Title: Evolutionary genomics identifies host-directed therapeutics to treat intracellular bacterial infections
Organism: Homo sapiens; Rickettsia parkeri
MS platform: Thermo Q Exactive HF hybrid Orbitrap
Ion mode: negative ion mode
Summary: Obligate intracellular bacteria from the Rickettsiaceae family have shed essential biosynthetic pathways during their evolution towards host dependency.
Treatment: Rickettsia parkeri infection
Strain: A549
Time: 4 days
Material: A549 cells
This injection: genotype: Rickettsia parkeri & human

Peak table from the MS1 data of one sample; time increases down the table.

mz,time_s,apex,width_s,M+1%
202.038,224,9.8e4,11,-
257.005,224,9.3e4,9,-
91.007,224,9.3e4,2,-
91.020,224,2.2e5,7,-
289.003,225,2.4e5,14,-
291.000,225,9.4e4,8,-
330.970,225,1.0e5,7,-
91.007,226,9.4e4,4,-
269.018,227,4.3e5,12,-
233.040,227,1.7e5,9,-
345.037,227,1.2e5,10,-
73.029,227,7.5e5,2,-
91.019,227,2.2e5,7,-
316.022,227,1.5e5,11,31
229.033,228,3.4e5,6,-
260.970,228,2.5e5,15,-
294.040,228,5.2e5,13,-
463.096,228,2.3e5,8,26
355.909,228,9.5e4,10,-
371.053,230,3.6e5,8,22
393.883,230,1.8e5,10,-
391.886,230,1.6e5,12,-
387.026,230,1.4e5,13,-
323.014,230,1.4e5,23,-
117.999,230,1.0e5,7,-
349.071,230,8.0e5,8,20
194.989,230,2.6e5,119,-
117.377,230,1.4e5,7,-
280.860,230,1.3e5,8,-
118.046,230,1.2e5,8,-
283.852,230,1.1e5,7,-
406.993,230,1.0e5,9,-
356.917,230,9.5e4,5,-
229.937,230,9.4e4,5,-
268.024,232,1.2e5,13,-
244.889,232,1.2e5,11,-
116.663,232,1.8e5,2,-
288.965,232,6.3e5,8,-
257.947,232,3.3e5,9,-
235.046,232,3.1e5,6,-
275.865,232,1.8e5,8,-
310.947,232,1.3e5,9,-
273.002,233,3.8e5,9,-
235.918,233,1.6e5,6,-
213.078,233,1.4e5,10,-
281.855,233,8.2e5,8,-
271.963,233,2.0e5,8,-
287.957,233,1.3e5,8,-
183.066,233,9.7e4,4,-
218.988,233,9.5e4,23,-
216.944,234,9.3e5,9,-
174.978,234,4.6e5,16,-
208.912,234,2.1e5,10,-
244.985,234,1.3e5,24,-
314.987,234,9.9e4,9,-
339.008,234,9.3e4,31,-
206.915,234,7.2e5,11,-
241.884,234,4.7e5,10,-
117.025,234,4.4e5,9,-
201.997,234,3.1e5,12,-
185.007,234,3.1e5,12,-
243.881,234,3.0e5,8,-
259.001,234,2.8e5,109,-
231.012,234,2.1e5,9,-
278.863,234,1.9e5,7,-
242.892,234,1.8e5,9,-
276.992,234,1.8e5,49,-
391.001,234,1.1e5,5,-
134.895,234,9.7e4,31,-
279.009,234,9.4e4,10,-
117.023,234,1.0e6,7,-
176.039,234,9.1e5,21,10
122.025,234,3.4e5,9,-
193.815,234,2.6e5,36,-
89.021,234,2.5e5,5,-
226.995,234,2.5e5,114,-
162.982,234,2.2e5,33,-
273.017,234,1.6e5,22,-
336.862,234,1.2e5,9,-
189.077,235,1.7e5,6,-
88.004,235,1.0e5,45,-
116.994,236,5.0e5,6,-
89.021,237,2.5e5,8,-
89.009,237,7.5e5,6,-
132.923,237,1.3e5,19,-
176.975,238,1.5e5,16,-
160.030,238,1.1e5,12,-
255.822,239,1.1e6,21,-
259.816,239,3.8e5,20,-
116.921,239,1.6e5,19,-
213.889,240,5.6e5,17,-
116.997,240,2.2e5,2,-
145.924,240,1.2e5,22,-
215.886,240,3.5e5,18,-
125.873,240,1.4e5,17,-
201.038,241,2.5e5,13,-
100.934,242,1.1e6,133,-
144.923,243,9.1e5,42,-
144.992,243,5.9e5,136,-
171.947,243,5.5e5,20,-
157.012,243,3.8e5,17,-
146.983,244,2.5e5,11,-
133.051,244,1.1e5,8,-
119.947,244,1.1e5,12,-
89.041,244,4.5e5,7,-
89.010,244,4.4e5,2,-
203.050,244,2.6e5,29,14
257.819,245,1.0e6,36,-
178.920,245,2.4e5,13,-
133.031,245,2.0e5,17,-
127.001,245,1.5e5,3,-
232.975,245,9.5e4,14,-
92.928,245,1.7e5,12,-
94.925,245,1.2e5,12,-
229.952,245,1.0e5,13,-
68.996,246,3.8e5,31,-
89.028,248,1.7e5,10,-
289.003,248,1.4e5,10,-
113.989,248,1.3e5,41,-
345.037,248,1.7e5,8,-
127.001,248,1.3e5,3,-
89.009,249,3.7e5,3,-
115.921,249,9.9e5,13,-
153.067,249,7.2e5,9,-
235.926,250,3.4e5,59,-
113.007,250,1.1e5,7,-
180.813,252,9.2e4,14,-
310.971,252,5.2e5,6,8
89.009,253,3.0e5,3,-
89.041,253,2.3e5,4,-
357.062,254,4.2e5,6,19
239.760,254,8.8e5,20,-
257.839,254,1.4e5,15,-
138.875,254,1.3e5,18,-
165.894,254,1.1e5,18,-
245.752,256,2.6e5,20,-
259.836,257,1.7e5,15,-
206.789,258,1.1e6,21,-
301.769,258,6.1e5,19,-
208.786,258,5.2e5,20,-
103.004,258,3.6e5,20,-
299.772,258,4.1e5,18,-
233.808,258,2.5e5,20,-
135.011,258,1.8e5,23,-
136.877,258,1.1e5,19,-
231.810,259,2.2e5,20,-
204.791,259,7.1e5,21,-
140.986,259,2.6e5,33,-
163.897,259,1.2e5,21,-
89.040,261,1.9e5,3,-
89.026,261,1.8e5,3,-
267.850,261,1.6e5,16,-
303.766,262,2.9e5,18,-
343.721,262,2.5e5,11,-
184.823,262,2.4e5,14,-
283.710,263,6.2e5,16,-
345.719,263,5.3e5,14,7
254.734,263,2.1e5,15,-
349.714,263,1.1e5,9,-
80.904,263,9.6e4,6,-
182.825,263,4.6e5,14,-
218.896,263,1.4e5,9,-
253.949,263,9.4e4,11,-
126.922,263,3.5e5,14,-
335.650,263,9.8e4,9,-
377.603,264,4.4e5,7,-
251.787,264,1.1e5,12,-
179.867,264,9.4e4,6,-
329.657,264,1.1e6,10,-
375.605,264,6.9e5,7,-
248.741,264,6.7e5,15,-
373.607,264,5.4e5,6,-
292.691,264,4.7e5,6,-
298.684,264,4.1e5,8,-
347.717,264,4.0e5,11,-
327.660,264,3.4e5,12,-
180.827,264,2.4e5,14,-
177.869,264,2.2e5,5,-
277.758,264,2.1e5,11,-
220.767,264,1.9e5,17,-
391.667,264,1.9e5,7,-
389.669,264,1.9e5,7,-
158.845,264,1.8e5,9,-
162.841,264,1.8e5,2,-
265.852,264,1.7e5,16,-
371.609,264,1.4e5,7,-
379.601,264,1.2e5,7,-
205.901,264,1.2e5,14,-
175.871,264,9.8e4,5,-
224.849,265,1.7e5,11,-
279.756,265,9.8e4,13,-
148.904,265,9.3e4,14,-
124.924,265,3.0e5,14,-
224.763,266,3.7e5,16,-
90.987,266,2.4e5,5,-
275.760,266,1.1e5,13,-
255.947,266,9.9e4,11,-
222.765,266,4.8e5,17,-
226.847,266,1.6e5,12,-
233.932,268,1.2e5,6,-
135.011,268,1.9e5,14,-
91.005,269,1.8e5,2,-
89.010,270,1.2e5,6,-
127.001,270,1.7e5,48,-
804.577,270,1.4e5,6,49
180.813,271,1.1e5,9,-
90.988,271,1.9e5,6,-
91.020,271,1.8e5,7,-
178.815,272,2.4e5,8,-
776.546,272,1.6e5,8,46
353.049,273,6.7e5,6,21
176.817,273,1.5e5,9,-
130.033,275,3.5e5,12,-
301.893,276,9.7e4,12,-
334.865,276,9.5e4,11,-
299.896,276,1.4e5,11,-
175.026,276,9.2e4,8,-
89.040,276,1.0e5,2,-
336.860,277,1.1e5,15,-
199.805,277,8.6e5,19,3
270.991,278,1.3e5,6,-
185.057,278,6.7e5,15,8
197.057,278,3.6e5,16,-
294.040,278,1.8e5,7,-
267.021,278,1.8e5,9,-
333.905,278,1.4e5,5,-
195.051,278,9.7e4,16,-
231.044,279,9.3e5,16,-
127.076,279,8.9e5,5,7
201.802,279,1.9e5,17,-
331.908,279,1.4e5,6,-
140.986,282,1.8e5,9,-
146.966,282,9.6e4,19,-
193.815,282,9.4e4,17,-
220.101,282,3.4e5,4,9
555.273,283,1.2e5,9,-
257.819,284,7.6e5,20,-
88.040,284,5.7e5,7,4
132.868,284,5.3e5,13,-
255.822,284,8.6e5,18,-
259.816,284,2.6e5,18,-
102.949,284,1.7e5,90,-
214.880,284,1.5e5,14,-
191.855,284,1.2e5,13,-
192.929,284,9.4e4,29,-
172.868,285,1.1e5,16,-
136.910,285,9.9e4,46,-
89.040,285,9.6e4,12,-
164.836,285,7.1e5,16,-
140.986,285,2.0e5,1,-
141.868,285,1.1e5,15,-
530.289,285,1.1e5,9,-
207.837,285,9.5e4,20,-
275.981,285,9.4e4,7,-
170.871,286,1.4e5,17,-
189.932,286,1.1e5,49,-
146.939,287,9.5e5,122,-
136.863,287,1.8e5,14,-
158.847,287,1.4e5,17,-
240.911,287,9.8e4,21,-
134.865,287,4.1e5,15,-
180.900,287,2.5e5,25,-
140.986,287,1.9e5,18,-
387.287,287,1.7e5,6,25
205.840,287,1.0e5,20,-
297.869,287,9.5e4,16,-
157.027,289,2.3e5,9,-
111.020,290,2.6e5,3,-
374.121,290,2.0e5,6,26
509.289,290,4.0e5,8,-
528.273,290,2.8e5,7,32
90.988,290,2.4e5,6,-
506.289,291,1.4e5,8,-
405.901,291,1.3e5,9,-
200.056,291,1.2e5,11,-
167.056,291,8.6e5,11,5
403.904,291,1.2e5,11,-
242.990,291,1.1e5,3,-
126.905,292,1.1e6,35,-
111.020,292,3.8e5,3,-
201.034,292,3.4e5,9,-
171.008,292,2.5e5,12,-
181.037,292,2.3e5,10,-
291.073,292,2.1e5,11,-
188.933,292,1.4e5,67,-
510.292,292,1.0e5,8,-
418.093,292,9.2e4,10,-
135.036,292,1.3e5,10,-
445.104,293,1.5e5,9,-
192.989,293,1.0e5,13,-
135.003,294,3.1e5,3,-
90.988,294,2.3e5,4,-
167.046,294,1.9e5,8,-
332.958,294,1.1e5,12,-
116.928,294,5.8e5,33,-
135.037,294,1.6e5,10,-
280.042,294,8.5e5,11,-
333.094,294,5.1e5,14,15
307.062,294,4.3e5,12,-
342.987,294,3.5e5,11,15
282.039,294,3.2e5,11,-
135.026,294,2.2e5,7,-
110.025,294,2.1e5,11,-
60.766,294,1.2e5,11,-
360.998,294,1.1e5,9,-
421.068,294,1.0e5,11,-
388.993,295,1.5e5,11,-
389.061,295,1.4e5,14,-
92.025,295,2.8e5,10,-
234.956,295,2.5e5,12,-
91.019,295,2.3e5,4,-
311.050,295,2.2e5,11,-
312.193,295,1.3e5,2,-
341.039,295,1.1e5,9,-
136.034,296,1.2e6,10,7
136.028,296,3.3e5,10,-
358.059,296,1.8e5,13,-
481.257,296,1.3e5,7,36
371.071,296,1.0e5,11,-
72.267,296,9.9e4,11,-
180.016,296,9.3e5,6,7
132.049,296,5.0e5,6,-
111.020,296,4.4e5,2,-
243.133,296,1.4e5,9,-
102.957,296,1.4e5,15,-
203.019,297,2.7e5,12,-
379.101,297,1.8e5,8,24
424.086,297,4.7e5,6,17
298.807,297,2.0e5,70,-
329.085,298,8.6e5,12,-
266.089,298,4.7e5,11,-
111.020,298,4.2e5,5,-
339.064,298,2.8e5,14,-
135.027,298,1.7e5,3,-
447.113,298,1.3e5,5,24
78.026,298,1.1e5,11,-
327.024,298,9.5e4,11,-
78.024,298,1.4e5,11,-
90.987,298,2.2e5,2,-
412.020,298,1.5e5,12,40
314.100,299,2.3e5,10,-
366.014,299,2.2e5,11,-
91.020,299,2.6e5,11,-
380.082,300,3.4e5,12,-
330.089,300,1.1e5,11,-
356.121,300,1.9e5,14,-
92.996,300,1.1e5,40,-
94.995,302,4.5e5,66,-
126.905,302,1.1e6,5,-
112.052,303,3.1e5,6,-
737.538,303,1.1e5,7,47
745.551,304,2.7e5,6,42
135.011,304,1.4e5,15,-
331.078,306,4.5e5,7,16
483.273,306,4.9e5,6,-
719.535,306,2.7e5,5,41
172.868,306,1.0e5,9,-
61.988,307,9.0e5,20,-
94.995,307,4.4e5,20,-
126.905,308,1.1e6,7,-
164.836,308,4.0e5,3,-
187.861,308,3.5e5,3,-
229.048,308,2.6e5,4,9
189.858,308,2.2e5,3,-
484.277,308,1.5e5,5,-
162.023,308,1.5e5,8,-
212.881,308,2.5e5,3,-
214.878,308,1.6e5,4,-
170.871,308,1.5e5,8,-
354.106,309,1.9e5,8,-
239.077,310,9.1e5,7,9
552.368,310,1.2e5,5,-
171.986,310,9.8e4,12,-
281.088,310,2.4e5,7,12
550.352,311,1.3e5,4,29
336.039,311,1.3e5,5,-
294.028,311,1.3e5,5,-
237.117,311,1.1e5,5,-
186.072,311,1.4e5,5,-
236.114,312,1.0e6,5,-
184.075,312,3.7e5,6,-
197.007,312,2.7e5,13,-
226.085,312,2.6e5,6,11
253.104,312,1.8e5,6,-
278.125,312,8.2e5,5,-
154.996,312,3.6e5,11,-
241.119,312,1.1e5,7,-
90.987,312,2.1e5,5,-
524.336,314,6.1e5,5,26
126.905,314,9.5e5,4,-
747.567,314,6.8e5,6,48
608.358,314,1.9e5,4,31
87.024,314,2.5e5,4,-
556.318,315,1.2e5,4,-
719.535,316,9.7e4,4,46
564.331,316,1.9e5,4,32
279.128,316,1.3e5,8,-
264.921,317,1.4e5,6,-
232.939,317,3.4e5,17,-
274.950,317,2.2e5,7,-
